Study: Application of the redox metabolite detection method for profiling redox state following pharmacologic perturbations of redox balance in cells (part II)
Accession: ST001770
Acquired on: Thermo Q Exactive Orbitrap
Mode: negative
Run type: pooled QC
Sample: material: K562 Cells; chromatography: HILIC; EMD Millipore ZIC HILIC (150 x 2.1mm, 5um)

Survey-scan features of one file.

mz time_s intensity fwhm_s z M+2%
478.069 551 1.6e5 21 - -
304.061 551 1.4e5 6 - -
573.031 551 1.3e5 6 - -
371.067 551 1.1e5 6 - -
653.095 551 1.0e5 6 - -
393.014 553 2.0e5 13 - -
447.024 553 1.7e5 6 1 -
625.067 553 1.7e5 6 - -
667.035 553 1.5e5 6 - -
597.259 553 1.5e5 11 - -
468.011 553 1.5e5 6 - -
698.066 553 1.4e5 9 - -
603.085 554 4.8e4 17 1 -
463.002 554 4.3e4 15 - -
543.017 554 4.0e4 13 - -
565.001 554 3.5e4 11 - -
411.984 554 3.1e4 13 - -
393.049 554 3.0e4 15 - -
441.181 554 2.8e4 13 - -
418.001 555 1.8e5 11 - -
498.041 557 9.1e4 19 - -
515.232 557 4.8e4 13 1 -
616.017 557 3.6e4 15 - -
473.185 557 3.1e4 11 - -
514.019 558 2.1e5 17 1 -
83.014 558 1.9e5 19 - -
499.052 558 1.7e5 4 - -
342.055 558 1.6e5 26 - -
333.077 558 1.6e5 6 - -
351.035 558 1.5e5 9 - -
549.058 559 2.2e5 18 - -
696.059 559 5.0e4 19 1 -
661.017 559 4.3e4 15 1 -
645.040 559 3.2e4 15 - -
564.029 559 2.6e4 22 - -
253.217 560 2.0e5 6 - -
550.060 560 1.8e5 9 - -
373.028 560 1.6e5 17 - -
231.062 560 1.5e5 6 - -
249.149 560 1.3e5 6 - -
324.018 560 1.0e5 6 - -
389.014 562 1.6e5 14 1 8
304.061 562 1.3e5 11 - -
369.057 562 1.1e5 6 - -
406.010 562 1.1e5 6 - -
548.049 562 1.0e5 6 - -
302.044 562 9.9e4 6 - -
312.173 562 8.7e4 6 - -
282.252 562 8.5e4 6 - -
386.067 562 7.9e4 17 - -
570.047 563 1.5e5 11 - -
573.031 563 1.4e5 10 1 -
769.071 564 2.0e5 9 - -
529.087 564 1.9e5 14 - -
81.046 564 1.9e5 203 - -
161.046 564 1.5e5 13 - -
234.992 564 8.2e4 17 - -
254.991 564 7.2e4 6 - -
234.158 564 6.2e4 6 - -
587.049 564 5.7e4 11 - -
587.025 564 5.6e4 15 - -
545.051 564 5.1e4 9 - -
326.188 564 5.0e4 13 - -
76.970 566 1.5e5 240 - -
551.068 566 1.5e5 13 1 -
175.000 566 1.2e5 13 - -
115.040 566 1.2e5 26 - -
294.984 566 1.1e5 16 - -
375.045 566 1.1e5 7 - -
535.027 566 9.4e4 11 - -
122.036 566 8.9e4 9 - -
220.147 566 8.2e4 4 - -
297.883 566 7.9e4 10 - -
194.991 566 7.4e4 9 - -
278.999 566 7.1e4 11 - -
389.004 566 6.4e4 11 - -
343.057 566 5.9e4 7 - -
492.999 566 5.0e4 11 - -
329.060 566 4.9e4 9 - -
407.045 566 4.4e4 7 - -
492.872 566 4.3e4 7 - -
394.015 566 3.5e4 9 - -
390.960 567 3.8e4 13 - -
154.062 568 1.6e5 92 - -
123.902 568 1.4e5 26 - -
93.035 568 1.0e5 639 - -
389.035 568 1.0e5 9 - -
386.113 568 1.0e5 27 - -
253.217 568 7.3e4 5 - -
276.992 568 7.3e4 10 - -
225.100 568 7.2e4 7 - -
252.964 568 6.8e4 8 - -
135.045 568 6.5e4 83 - -
410.986 568 6.1e4 11 - -
363.034 568 6.0e4 7 - -
224.083 568 5.6e4 7 - -
584.128 568 5.3e4 12 - -
395.009 568 5.0e4 13 - -
427.012 568 4.9e4 7 - -
506.096 568 4.7e4 28 - -
